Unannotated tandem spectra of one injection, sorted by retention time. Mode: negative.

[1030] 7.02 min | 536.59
126.91 100% / 300.81 68%

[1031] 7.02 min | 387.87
387.26 100%

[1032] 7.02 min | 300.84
172.84 100%

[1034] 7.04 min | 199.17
199.17 100%

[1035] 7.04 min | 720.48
126.90 100% / 388.81 63% / 216.83 36% / 720.47 27% / 398.75 27%
559.65 24% / 321.05 23% / 560.65 22%

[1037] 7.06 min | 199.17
199.17 100% / 143.54 22%

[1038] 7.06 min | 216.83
172.84 100% / 174.84 22%

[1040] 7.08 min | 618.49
126.90 100% / 246.92 68% / 302.84 65%

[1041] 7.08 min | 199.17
199.17 100%

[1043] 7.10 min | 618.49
126.90 100% / 252.75 47% / 498.23 36% / 249.00 34% / 250.75 34%

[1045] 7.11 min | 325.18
325.18 100%

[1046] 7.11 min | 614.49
126.91 100% / 216.83 53% / 174.84 47% / 218.83 36% / 172.84 35%
303.84 28%

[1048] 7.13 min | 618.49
250.75 100% / 190.88 80% / 302.84 78% / 254.75 70% / 235.01 58%

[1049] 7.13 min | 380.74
214.84 100% / 337.80 100% / 172.84 65%

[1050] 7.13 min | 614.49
190.88 100% / 172.84 95% / 250.75 95% / 248.81 87% / 552.12 60%

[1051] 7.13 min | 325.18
325.18 100% / 193.19 7%

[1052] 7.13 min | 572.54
126.90 100%

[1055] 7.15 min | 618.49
192.88 100% / 126.90 92% / 252.75 68% / 250.76 50% / 116.93 49%
300.83 48%

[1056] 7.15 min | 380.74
380.07 100%

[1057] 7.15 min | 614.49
190.88 100% / 126.91 89% / 250.75 76% / 298.83 49% / 300.84 47%
302.83 40%

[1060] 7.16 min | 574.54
126.91 100%

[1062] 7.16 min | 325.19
325.18 100% / 183.01 13%

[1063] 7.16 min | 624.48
126.91 100% / 192.88 55%

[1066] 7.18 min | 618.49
126.91 100% / 192.88 65% / 252.75 51% / 214.83 37% / 160.84 36%
190.88 36% / 302.84 35%

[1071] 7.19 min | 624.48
126.90 100% / 172.84 29%

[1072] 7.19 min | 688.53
190.88 100% / 192.88 37% / 250.75 31% / 248.76 30% / 376.75 11%
378.75 9% / 520.55 8% / 126.90 8% / 252.75 7% / 284.82 7%
616.49 6% / 286.82 5% / 250.83 5% / 318.74 4% / 364.72 3%
522.55 3% / 360.72 3% / 182.82 3%

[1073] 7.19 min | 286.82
111.98 100% / 286.74 70%

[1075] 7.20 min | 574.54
254.05 100% / 126.90 91%

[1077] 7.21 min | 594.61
354.85 100% / 254.83 91% / 352.85 91% / 434.76 68% / 323.81 63%
262.56 60%

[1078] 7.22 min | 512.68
126.90 100%

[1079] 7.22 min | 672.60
190.88 100% / 126.91 86% / 248.76 31% / 182.82 28% / 386.80 24%
332.88 23% / 376.76 20%

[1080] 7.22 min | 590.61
126.90 100% / 430.76 50% / 181.02 48% / 366.85 39% / 348.84 37%
350.85 32% / 372.74 28%

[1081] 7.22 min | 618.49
126.91 100% / 192.88 53% / 250.75 38% / 105.64 37%

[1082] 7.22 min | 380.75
126.91 100% / 126.91 100%

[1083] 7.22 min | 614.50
126.91 100% / 190.88 85% / 162.84 48% / 170.85 41% / 242.99 39%
287.89 38% / 376.76 38% / 274.89 37%

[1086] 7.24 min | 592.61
126.90 100% / 430.76 52% / 352.85 44% / 270.93 39% / 432.76 39%
292.83 38% / 350.85 32% / 432.78 32% / 310.85 31%

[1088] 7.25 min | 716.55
126.91 100% / 216.83 30% / 214.83 18% / 218.83 17% / 170.85 13%
540.68 12% / 174.84 12% / 310.84 10% / 378.82 9%

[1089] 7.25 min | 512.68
126.90 100%

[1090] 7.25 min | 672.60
126.91 100% / 214.84 54% / 270.91 51%

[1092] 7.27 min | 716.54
216.83 100% / 126.91 77% / 214.83 37% / 218.83 26% / 172.84 19%
524.66 16% / 192.88 14% / 174.84 14% / 170.85 14% / 300.75 14%
296.76 13% / 458.75 13% / 540.68 12% / 268.91 12% / 170.01 12%
348.84 12%

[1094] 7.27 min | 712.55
126.90 100% / 214.84 96% / 216.83 62% / 172.84 40% / 270.90 35%
540.67 33% / 187.13 32% / 192.88 30% / 134.90 29% / 190.88 29%
428.76 27% / 558.61 27%

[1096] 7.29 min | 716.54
216.83 100% / 218.83 75% / 126.91 69% / 214.83 34% / 172.84 32%
192.88 22% / 376.82 19% / 170.85 19% / 540.69 16% / 398.75 14%
524.66 14% / 174.84 14% / 560.60 14%

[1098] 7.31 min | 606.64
126.91 100%

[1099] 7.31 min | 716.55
126.91 100% / 216.83 47% / 218.83 34% / 268.91 28% / 172.84 23%
540.66 15% / 458.76 14% / 560.60 14% / 460.75 13% / 214.84 13%
476.68 13% / 430.77 12% / 438.79 12% / 716.54 12%

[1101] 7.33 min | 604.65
123.83 100% / 126.90 100% / 160.84 84%

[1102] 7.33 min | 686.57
126.91 100% / 308.84 22%

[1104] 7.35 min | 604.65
126.90 100%

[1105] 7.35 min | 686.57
126.91 100% / 433.90 23% / 216.83 18%

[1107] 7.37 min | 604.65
126.91 100% / 346.85 60%

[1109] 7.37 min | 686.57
126.91 100% / 614.50 25%

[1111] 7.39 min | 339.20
339.20 100%

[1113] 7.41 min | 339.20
339.20 100%

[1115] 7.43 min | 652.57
126.90 100% / 339.20 51% / 160.84 48% / 162.84 42%

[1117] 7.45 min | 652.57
126.91 100% / 160.84 57% / 240.76 43% / 250.75 39%

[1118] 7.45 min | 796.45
126.91 100% / 172.84 14% / 518.60 10% / 496.67 8% / 124.99 8%
214.83 8%

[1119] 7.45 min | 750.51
126.90 100% / 594.56 40% / 182.82 16% / 216.83 15% / 546.62 15%
347.98 14%

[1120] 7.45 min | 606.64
126.91 100%

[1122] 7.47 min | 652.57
126.90 100% / 240.75 64% / 160.84 63% / 174.68 33% / 572.64 25%
570.65 20% / 304.83 18%

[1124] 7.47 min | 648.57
126.90 100% / 184.82 50% / 238.75 42% / 490.74 24%

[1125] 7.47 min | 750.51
126.90 100% / 594.56 35% / 182.82 18% / 496.68 18% / 216.84 14%
170.88 14% / 384.79 13%

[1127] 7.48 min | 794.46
126.90 100% / 638.51 12% / 216.83 9%

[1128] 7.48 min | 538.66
126.90 100%

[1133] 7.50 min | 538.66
126.89 100%

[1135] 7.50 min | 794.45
126.90 100% / 638.52 21% / 494.67 14% / 636.51 14% / 639.52 11%
700.52 11%

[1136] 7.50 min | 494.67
126.91 100%

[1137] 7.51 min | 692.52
126.90 100% / 236.76 97% / 160.84 83% / 190.88 59% / 238.75 58%
454.76 58% / 192.88 51% / 158.84 48% / 250.75 48% / 170.88 43%
191.88 30%

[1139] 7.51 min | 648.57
126.91 100% / 158.85 59% / 238.75 40% / 568.65 36% / 214.83 25%

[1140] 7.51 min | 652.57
240.75 100% / 126.90 85% / 214.83 75% / 160.85 57% / 170.84 57%
332.90 57%

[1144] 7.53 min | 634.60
414.75 100% / 494.67 80% / 126.90 48% / 496.67 37% / 416.74 24%
412.75 23% / 496.65 23% / 412.73 20% / 158.84 14%

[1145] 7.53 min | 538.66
126.91 100% / 117.04 85%

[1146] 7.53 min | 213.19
213.19 100% / 170.84 27%

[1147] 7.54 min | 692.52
158.85 100% / 160.84 83% / 238.75 80% / 126.91 78% / 190.88 60%
192.88 53% / 236.76 41% / 240.75 39% / 442.74 37% / 218.83 35%
454.76 34% / 250.76 31% / 378.75 30% / 210.92 29% / 252.75 29%
293.17 29% / 360.82 27%

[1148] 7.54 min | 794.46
126.91 100% / 638.51 37% / 494.67 28% / 789.99 17% / 170.88 16%
552.67 15% / 348.82 12% / 636.52 12% / 558.58 11% / 182.83 10%
426.75 10% / 223.04 10%

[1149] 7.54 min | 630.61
492.68 100% / 412.75 54% / 494.68 32% / 126.91 15% / 468.76 12%
490.66 11%

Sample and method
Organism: Asparagopsis taxiformis
MS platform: Bruker timsTOF
Material: gametophyte thalli
Time: Winter
Sampling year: 2022
Sample: sample source: sample; chromatography: Reversed phase; Phenomenex Kinetex C18 (50 x 2.1mm,1.7um); fractiontype: D'
Study: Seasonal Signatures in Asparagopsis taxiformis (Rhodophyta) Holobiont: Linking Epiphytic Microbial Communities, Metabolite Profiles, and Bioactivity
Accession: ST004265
